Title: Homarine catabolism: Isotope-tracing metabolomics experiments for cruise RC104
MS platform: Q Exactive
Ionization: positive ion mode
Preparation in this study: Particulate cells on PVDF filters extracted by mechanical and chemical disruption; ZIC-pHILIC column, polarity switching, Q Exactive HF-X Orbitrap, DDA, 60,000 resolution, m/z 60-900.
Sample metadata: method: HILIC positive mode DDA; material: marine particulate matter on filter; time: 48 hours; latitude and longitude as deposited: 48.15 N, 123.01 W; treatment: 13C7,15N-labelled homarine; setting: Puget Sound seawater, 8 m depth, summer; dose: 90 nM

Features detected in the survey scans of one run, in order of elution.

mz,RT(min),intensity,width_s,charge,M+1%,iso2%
126.091,2.40,2.1e4,25,-,-,-
200.128,2.40,1.9e4,33,-,-,-
318.191,2.40,1.8e4,20,-,-,-
110.060,2.42,6.1e4,22,-,-,-
208.108,2.42,5.3e4,8,-,-,-
256.165,2.42,4.0e4,8,-,-,-
180.077,2.42,3.3e4,7,-,-,-
230.138,2.42,3.0e4,7,-,-,-
191.081,2.42,2.7e4,7,-,-,-
94.546,2.42,2.7e4,39,-,-,-
144.102,2.42,2.6e4,14,-,-,-
167.070,2.42,2.4e4,15,-,-,-
228.069,2.42,1.9e4,47,-,-,-
244.118,2.42,1.9e4,33,-,-,-
316.175,2.42,1.9e4,30,-,-,-
276.180,2.42,1.8e4,15,-,-,-
233.112,2.42,1.7e4,188,-,-,-
118.086,2.44,8.9e4,25,-,-,-
225.207,2.44,7.4e4,27,-,-,-
60.064,2.44,5.5e4,8,-,-,-
98.985,2.44,4.3e4,12,-,-,-
103.087,2.44,2.4e4,27,-,-,-
156.991,2.44,2.3e4,34,-,-,-
254.113,2.44,2.0e4,14,-,-,-
165.070,2.47,2.9e4,45,-,-,-
302.171,2.47,2.8e4,21,-,-,-
148.097,2.47,2.2e4,23,-,-,-
125.038,2.49,5.7e4,52,-,-,-
385.146,2.49,3.7e4,14,-,-,-
122.547,2.49,2.0e4,45,-,-,-
380.191,2.54,8.3e4,16,-,-,-
165.068,2.54,5.2e4,43,-,-,-
78.956,2.54,1.2e4,176,-,-,-
90.055,2.54,1.2e4,31,-,-,-
124.041,2.56,4.6e4,57,-,-,-
166.046,2.56,2.6e4,39,-,-,-
143.048,2.56,1.6e4,15,-,-,-
120.972,2.56,1.4e4,36,-,-,-
132.065,2.56,1.3e4,12,-,-,-
142.052,2.56,1.2e4,176,-,-,-
275.091,2.56,9.8e3,33,-,-,-
84.058,2.58,3.7e4,8,-,-,-
113.071,2.58,3.0e4,34,-,-,-
122.006,2.58,2.6e4,37,-,-,-
282.119,2.58,2.2e4,56,-,-,-
192.123,2.58,1.5e4,18,-,-,-
139.086,2.58,1.0e4,30,-,-,-
137.984,2.58,9.0e3,14,-,-,-
175.096,2.60,4.5e4,41,-,-,-
186.944,2.60,1.3e4,19,-,-,-
163.033,2.60,1.1e4,63,-,-,-
148.039,2.62,1.1e4,40,-,-,-
171.076,2.62,1.0e4,20,-,-,-
136.021,2.65,1.3e4,37,-,-,-
298.096,2.67,5.1e4,30,-,-,-
228.144,2.67,2.1e4,48,-,-,-
260.150,2.67,1.2e4,32,-,-,-
250.093,2.67,1.1e4,47,-,-,-
129.139,2.67,1.0e4,68,-,-,-
318.112,2.67,9.4e3,36,-,-,-
304.175,2.67,9.4e3,9,-,-,-
79.022,2.69,8.1e4,29,-,-,-
279.095,2.69,1.9e4,22,-,-,-
165.040,2.69,1.9e4,27,-,-,-
193.107,2.69,8.7e3,54,-,-,-
97.048,2.72,2.6e4,28,-,-,-
212.164,2.74,9.8e3,50,-,-,-
107.071,2.76,6.2e4,33,-,-,-
89.071,2.76,4.4e4,33,-,-,-
251.037,2.76,1.4e4,14,-,-,-
268.063,2.76,1.2e4,22,-,-,-
296.095,2.79,2.4e4,15,-,-,-
255.097,2.79,1.6e4,32,-,-,-
282.094,2.79,1.5e4,22,-,-,-
215.088,2.79,1.2e4,20,-,-,-
287.061,2.79,9.0e3,26,-,-,-
177.066,2.80,1.3e4,30,-,-,-
146.060,2.83,2.1e4,27,-,-,-
60.058,2.85,1.2e4,29,-,-,-
184.181,2.88,9.3e3,22,-,-,-
113.060,2.88,9.3e3,49,-,-,-
279.081,2.88,8.7e3,32,-,-,-
194.092,2.90,2.9e4,37,-,-,-
84.058,2.93,3.8e4,24,-,-,-
167.093,2.95,7.7e4,31,1,11,-
210.133,2.95,3.0e4,54,-,-,-
242.222,2.95,2.4e4,106,-,-,-
129.055,2.95,1.3e4,32,-,-,-
148.097,2.97,2.5e4,7,-,-,-
265.079,2.97,1.3e4,25,-,-,-
203.107,2.97,8.8e3,29,-,-,-
172.152,2.99,1.2e4,72,-,-,-
167.081,2.99,1.0e4,46,-,-,-
124.097,3.01,8.0e4,5,-,-,-
127.050,3.04,2.5e4,35,-,-,-
166.097,3.09,2.9e4,27,-,-,-
153.066,3.11,1.4e4,42,-,-,-
170.970,3.13,2.3e4,31,-,-,-
148.097,3.16,2.7e4,23,-,-,-
264.108,3.16,1.7e4,34,-,-,-
166.061,3.16,1.2e4,28,-,-,-
215.089,3.16,9.9e3,24,-,-,-
216.123,3.16,8.9e3,73,-,-,-
213.094,3.16,8.7e3,19,-,-,-
260.150,3.20,1.2e4,109,-,-,-
138.055,3.23,1.4e4,45,-,-,-
292.139,3.23,1.4e4,66,-,-,-
300.191,3.25,8.9e3,67,-,-,-
268.147,3.30,1.2e4,30,-,-,-
83.050,3.30,1.0e4,13,-,-,-
153.102,3.32,6.1e4,35,1,11,-
140.082,3.32,1.2e4,33,-,-,-
215.088,3.32,9.2e3,50,-,-,-
124.041,3.37,2.5e4,32,-,-,-
87.056,3.37,1.1e4,33,-,-,-
101.071,3.39,1.2e4,47,-,-,-
126.066,3.39,9.5e3,49,-,-,-
213.147,3.41,9.0e3,35,-,-,-
204.142,3.44,2.9e4,44,-,-,-
143.081,3.46,9.3e3,72,-,-,-
134.081,3.48,3.5e4,23,-,-,-
84.058,3.48,3.5e4,18,-,-,-
204.136,3.51,1.6e4,36,-,-,-
150.077,3.53,1.8e4,24,-,-,-
118.061,3.53,1.3e4,26,-,-,-
166.107,3.53,1.1e4,72,-,-,-
139.073,3.56,2.1e4,26,-,-,-
210.079,3.58,5.2e4,31,-,-,-
157.097,3.58,2.1e4,33,-,-,-
171.099,3.58,1.0e4,26,-,-,-
84.058,3.61,3.7e4,7,-,-,-
225.121,3.61,2.4e4,46,-,-,-
74.061,3.61,2.3e4,42,-,-,-
299.081,3.61,2.1e4,29,-,-,-
254.159,3.61,8.8e3,36,-,-,-
111.056,3.68,3.3e4,34,-,-,-
255.137,3.68,1.4e4,29,-,-,-
345.213,3.68,1.3e4,37,-,-,-
344.138,3.68,9.3e3,29,-,-,-
83.056,3.70,2.1e4,60,-,-,-
83.066,3.70,1.9e4,46,-,-,-
138.056,3.70,1.2e4,10,-,-,-
163.042,3.70,1.2e4,36,-,-,-
138.068,3.73,1.3e4,33,-,-,-
254.109,3.75,8.1e4,34,-,-,-
132.102,3.75,7.8e4,49,-,-,-
255.106,3.75,3.5e4,33,-,-,-
246.036,3.75,2.0e4,33,-,-,-
258.116,3.75,1.7e4,22,-,-,-
157.170,3.75,1.4e4,54,-,-,-
178.072,3.75,1.3e4,26,-,-,-
121.089,3.75,9.4e3,17,-,-,-
148.096,3.75,9.3e3,19,-,-,-
304.186,3.78,1.7e4,63,-,-,-
223.108,3.78,1.5e4,33,-,-,-
139.065,3.78,1.5e4,36,-,-,-
187.126,3.78,9.3e3,32,-,-,-
137.059,3.80,5.9e4,32,-,-,-
195.123,3.80,2.6e4,60,-,-,-
253.128,3.80,1.9e4,33,-,-,-
256.110,3.82,2.7e4,33,-,-,-
257.119,3.82,2.2e4,27,-,-,-
267.134,3.82,2.2e4,50,-,-,-
263.139,3.82,1.9e4,47,-,-,-
254.103,3.85,3.1e4,36,-,-,-
139.059,3.85,1.8e4,29,-,-,-
258.123,3.85,1.3e4,30,-,-,-
119.035,3.85,1.1e4,30,-,-,-
259.120,3.85,1.0e4,39,-,-,-
116.071,3.87,7.3e4,32,-,-,-
270.154,3.87,3.9e4,26,-,-,-
141.066,3.87,3.6e4,32,-,-,-
256.116,3.87,3.4e4,30,-,-,-
145.097,3.87,3.4e4,24,-,-,-
142.086,3.87,1.5e4,42,-,-,-
199.180,3.87,1.3e4,167,-,-,-
140.062,3.87,1.0e4,27,-,-,-
257.126,3.87,9.0e3,34,-,-,-
234.189,3.90,3.7e4,23,-,-,-
144.065,3.90,2.3e4,98,-,-,-
168.065,3.90,2.2e4,21,-,-,-
75.056,3.90,1.9e4,35,-,-,-
215.089,3.90,1.6e4,25,-,-,-
213.073,3.90,1.2e4,29,-,-,-
256.122,3.90,1.2e4,36,-,-,-
150.055,3.90,1.1e4,27,-,-,-
152.107,3.92,2.6e4,37,-,-,-
98.060,3.92,1.0e4,112,-,-,-
84.058,3.94,3.8e4,13,-,-,-
153.091,3.94,3.6e4,32,-,-,-
281.149,3.94,3.1e4,48,-,-,-
279.137,3.94,2.1e4,40,-,-,-
246.181,3.94,1.0e4,29,-,-,-
230.158,3.94,8.6e3,76,-,-,-
124.112,3.97,8.1e4,30,1,13,-
125.096,3.97,4.1e4,32,-,-,-
107.086,3.97,3.8e4,30,-,-,-
210.110,3.97,3.4e4,29,-,-,-
128.071,3.97,2.9e4,39,-,-,-
205.107,3.97,1.7e4,31,-,-,-
